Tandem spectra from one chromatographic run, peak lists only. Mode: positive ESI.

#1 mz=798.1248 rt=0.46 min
below 25%: 132.0802	161.0788	178.1059	622.0271
above 25% of base peak: 160.0762	177.1025

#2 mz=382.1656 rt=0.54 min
below 25%: 84.9593	156.0342	174.0433	185.0318	203.0433	283.0987
above 25% of base peak: 184.0286	202.0389	220.0504

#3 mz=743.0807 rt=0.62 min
below 25%: 105.0697	122.0958	623.0302	644.0036
above 25% of base peak: 622.0281

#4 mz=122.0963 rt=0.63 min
below 25%: 78.0418	95.0483	104.0567	105.0444	106.0740
above 25% of base peak: 77.0382	79.0542	103.0540	105.0697

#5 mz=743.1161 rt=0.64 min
below 25%: 105.0696	122.0967	623.0297	644.0123
above 25% of base peak: 622.0294

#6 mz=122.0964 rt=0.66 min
below 25%: 78.0419	80.0576	95.0492	104.0582	105.0444	106.0733
above 25% of base peak: 77.0384	79.0542	103.0539	105.0696

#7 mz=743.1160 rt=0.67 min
below 25%: 105.0693	122.0964	623.0324	644.0115
above 25% of base peak: 622.0283

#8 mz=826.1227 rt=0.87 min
below 25%: 189.0737	205.0973	623.0344
above 25% of base peak: 188.0705	622.0281

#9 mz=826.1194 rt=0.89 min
below 25%: 189.0743	205.0978	623.0309
above 25% of base peak: 188.0704	622.0300

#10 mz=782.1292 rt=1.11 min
below 25%: 145.0840	161.1078	622.0292
above 25% of base peak: 144.0810

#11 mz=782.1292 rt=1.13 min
below 25%: 145.0846	161.1076	622.0291
above 25% of base peak: 144.0808

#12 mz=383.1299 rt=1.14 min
below 25%: 144.0805	159.0925	224.0337	239.0237	240.0278
above 25% of base peak: 221.0130	223.0284	225.0279	241.0374

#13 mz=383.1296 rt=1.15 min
below 25%: 144.0817	159.0911	224.0323	241.0393	243.0378
above 25% of base peak: 221.0146	223.0285	225.0296	239.0235

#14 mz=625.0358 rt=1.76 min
below 25%: 477.9908	540.0062	623.0314
above 25% of base peak: 622.0285

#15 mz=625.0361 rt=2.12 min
below 25%: 477.9899	540.0064	623.0312
above 25% of base peak: 622.0285

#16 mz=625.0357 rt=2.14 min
below 25%: 477.9902	540.0071	623.0319
above 25% of base peak: 622.0286

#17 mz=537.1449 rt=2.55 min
below 25%: 206.0205	224.0325	242.0421	259.0485	372.0840	389.0926
above 25% of base peak: 205.0175	223.0285	241.0388	371.0804

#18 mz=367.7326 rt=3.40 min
below 25%: 106.0637	120.0836	124.0747	130.0603	150.0367	159.1130	191.0848	193.0950	194.0799	196.0447	199.1516	214.0523
above 25% of base peak: 148.0759	166.0858

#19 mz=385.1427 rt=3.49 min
below 25%: 124.0758	162.0904	181.1062
above 25% of base peak: 180.1024

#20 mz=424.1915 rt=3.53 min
below 25%: 124.0755	181.1076	303.1719
above 25% of base peak: 180.1026

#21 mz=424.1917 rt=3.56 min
below 25%: 124.0758	181.1037	303.1720
above 25% of base peak: 180.1023

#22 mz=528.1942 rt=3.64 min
below 25%: 196.9437	214.9551	232.9611	297.2203	315.2346	485.1525	488.1730	489.1656	503.1617	506.1830	507.1804	523.1874
above 25% of base peak: 487.1664	505.1772

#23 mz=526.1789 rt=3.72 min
below 25%: 369.1750	387.1849	405.1966	486.1563	504.1656	505.1638
above 25% of base peak: 485.1526	503.1628

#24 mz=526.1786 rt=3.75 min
below 25%: 369.1770	387.1862	405.1934	486.1571	487.1531	504.1657	505.1618	521.1727
above 25% of base peak: 485.1519	503.1632

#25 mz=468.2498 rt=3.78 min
below 25%: 170.0936	241.1304	285.1606	343.1646	345.1778	465.2692	466.2746	468.2497
above 25% of base peak: 344.1733

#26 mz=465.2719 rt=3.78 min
below 25%: 109.0767	170.0924	197.1399	224.1066	225.1395	241.1305	242.1319	271.1473	343.1660	345.1770
above 25% of base peak: 285.1602	344.1737	465.2724

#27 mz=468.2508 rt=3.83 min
below 25%: 271.1472	285.1611	286.1642	343.1667	468.2507
above 25% of base peak: 344.1742	345.1769

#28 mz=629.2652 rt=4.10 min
below 25%: 344.1694	383.1205	400.1308	505.1877	507.1996	524.2060	592.3224	622.0242
above 25% of base peak: 343.1650	381.1131	399.1215	506.1965	591.3159	629.2646

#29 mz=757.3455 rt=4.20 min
below 25%: 421.2301	467.2374	481.2588	511.1975	590.3021	591.3141	633.2743	757.3412
above 25% of base peak: 464.2170	465.2254	466.2338	509.1924	510.1937	589.3008

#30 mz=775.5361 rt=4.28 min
below 25%: 271.2057	283.2068	313.2161	332.2302	337.2513	349.2385	355.2636	373.2752	386.2198	389.2300
above 25% of base peak: 331.2279

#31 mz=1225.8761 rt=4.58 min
below 25%: 356.2690	391.2870	392.2921	817.5855
above 25% of base peak: 355.2655	373.2762	374.2797

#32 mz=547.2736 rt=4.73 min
below 25%: 245.1110	258.1104	287.1216	306.1346	307.1410
above 25% of base peak: 257.1086	305.1315	422.1893	423.1917

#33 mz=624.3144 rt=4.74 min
below 25%: 477.9930	540.0092
above 25% of base peak: 622.0326

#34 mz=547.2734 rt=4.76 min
below 25%: 245.1096	258.1131	259.1217	287.1199	306.1334	424.1938	547.2707
above 25% of base peak: 257.1089	305.1311	422.1893	423.1930

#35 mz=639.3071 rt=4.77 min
below 25%: 275.1420	301.1165	303.1747	329.1553	330.1601	346.1777	373.2829	468.2104	603.2907	605.3013
above 25% of base peak: 206.0849	301.1569	302.1613	431.1815

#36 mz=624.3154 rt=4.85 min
below 25%: 540.0107
above 25% of base peak: 622.0338

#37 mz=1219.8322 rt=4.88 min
below 25%: 271.1715	335.2405	354.2544	372.2653	407.2831	408.2852	795.5463	814.5593	815.5626
above 25% of base peak: 353.2511	371.2620	389.2723	390.2759	813.5569

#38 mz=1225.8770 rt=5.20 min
below 25%: 356.2691	391.2868	799.5753	800.5792	818.5900	819.5933
above 25% of base peak: 355.2658	373.2765	374.2799	817.5867

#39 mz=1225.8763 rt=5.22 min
below 25%: 356.2691	391.2870	799.5747	817.5861	818.5894
above 25% of base peak: 355.2658	373.2764	374.2798

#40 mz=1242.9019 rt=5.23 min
below 25%: 356.2694	391.2868	432.2830	799.5761	819.5912	839.5682
above 25% of base peak: 355.2650	373.2761	374.2792	426.3237	427.3274	431.2799	817.5853	818.5898

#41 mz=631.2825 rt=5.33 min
below 25%: 180.1038	330.1208	341.1197	348.1349	359.1283	366.1446	377.1414	452.1838	506.1967
above 25% of base peak: 329.1194	347.1292	365.1413	508.2128	631.2823

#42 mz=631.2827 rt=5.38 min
below 25%: 180.1048	330.1226	341.1199	348.1325	359.1272	366.1428	452.1829	506.1991	509.2186
above 25% of base peak: 329.1201	347.1298	365.1398	508.2135	631.2811

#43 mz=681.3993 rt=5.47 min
below 25%: 202.0718	414.2700	415.2818	416.2884
above 25% of base peak: 162.1142	291.1200	413.2677

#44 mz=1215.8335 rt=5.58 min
below 25%: 431.2478	805.5314	806.5348	825.5481	841.5496	842.5557	1215.8325
above 25% of base peak: 823.5405	824.5435

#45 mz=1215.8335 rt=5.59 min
below 25%: 805.5307	825.5481	841.5493
above 25% of base peak: 823.5410	824.5451

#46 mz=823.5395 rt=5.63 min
below 25%: 413.2395	429.2367	430.2440	435.2462	447.2380	449.2593	465.2553	466.2597	467.2707	805.5264	806.5435
above 25% of base peak: 431.2460	821.5268	823.5398

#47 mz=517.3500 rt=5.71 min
below 25%: 429.2341	431.2478	446.2235	447.2387	449.2558	450.2646	451.2308	465.2535	467.2688	473.2907	515.3372	515.3708
above 25% of base peak: 517.3481

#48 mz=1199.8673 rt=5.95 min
below 25%: 417.2891	433.2934	807.5748	808.5781
above 25% of base peak: 415.2830	416.2865

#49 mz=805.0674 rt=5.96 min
below 25%: 358.2830	416.2858	433.2929	608.4192	608.9214
above 25% of base peak: 357.2798	415.2827

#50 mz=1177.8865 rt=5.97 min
below 25%: 339.2692	359.2862	375.2901	376.2934	785.5926	786.5961
above 25% of base peak: 357.2800	358.2831

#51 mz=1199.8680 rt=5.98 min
below 25%: 433.2932	807.5742	808.5774
above 25% of base peak: 415.2828	416.2864

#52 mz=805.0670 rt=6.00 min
below 25%: 358.2825	413.2672	414.2700	416.2855	433.2934	608.4188	608.9209
above 25% of base peak: 357.2798	415.2824

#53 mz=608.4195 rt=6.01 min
below 25%: 275.2002	413.2366	429.2318	432.2511	447.2416	450.2619	467.2692
above 25% of base peak: 357.2795	358.2826	431.2470	449.2577

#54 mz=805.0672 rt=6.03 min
below 25%: 358.2824	414.2704	416.2865	433.2929	608.4186
above 25% of base peak: 357.2795	413.2668	415.2824

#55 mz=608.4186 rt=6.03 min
below 25%: 215.1788	247.1691	275.2013	339.2686	358.2817	413.2394	429.2291	432.2514	447.2412	450.2592	467.2690
above 25% of base peak: 357.2793	431.2467	449.2563

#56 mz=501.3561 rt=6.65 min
below 25%: 499.3723
above 25% of base peak: 501.3504

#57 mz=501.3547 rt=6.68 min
below 25%: 499.3719
above 25% of base peak: 501.3538

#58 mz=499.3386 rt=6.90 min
below 25%: 397.2428	416.2597	433.2630	434.2643	452.2825	497.3699
above 25% of base peak: 415.2530	451.2744	499.3394

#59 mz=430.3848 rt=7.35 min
below 25%: 137.0952	163.0745	166.0948	205.1211	312.2985	313.3015	373.1946	430.3902
above 25% of base peak: 165.0913	311.2948

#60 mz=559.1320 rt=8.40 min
below 25%: 223.0622	224.0649	225.0597	269.0007	285.0111	286.0090	287.0076	299.0664	301.0594	355.0691	356.0736	357.0681	358.0707
above 25% of base peak: 559.1312

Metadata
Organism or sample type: Acinonyx jubatus
Instrument: maXis
Material: feces
Health: healthy
Study: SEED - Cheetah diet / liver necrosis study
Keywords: cheetah, liver, diet, food, fecal
Accession: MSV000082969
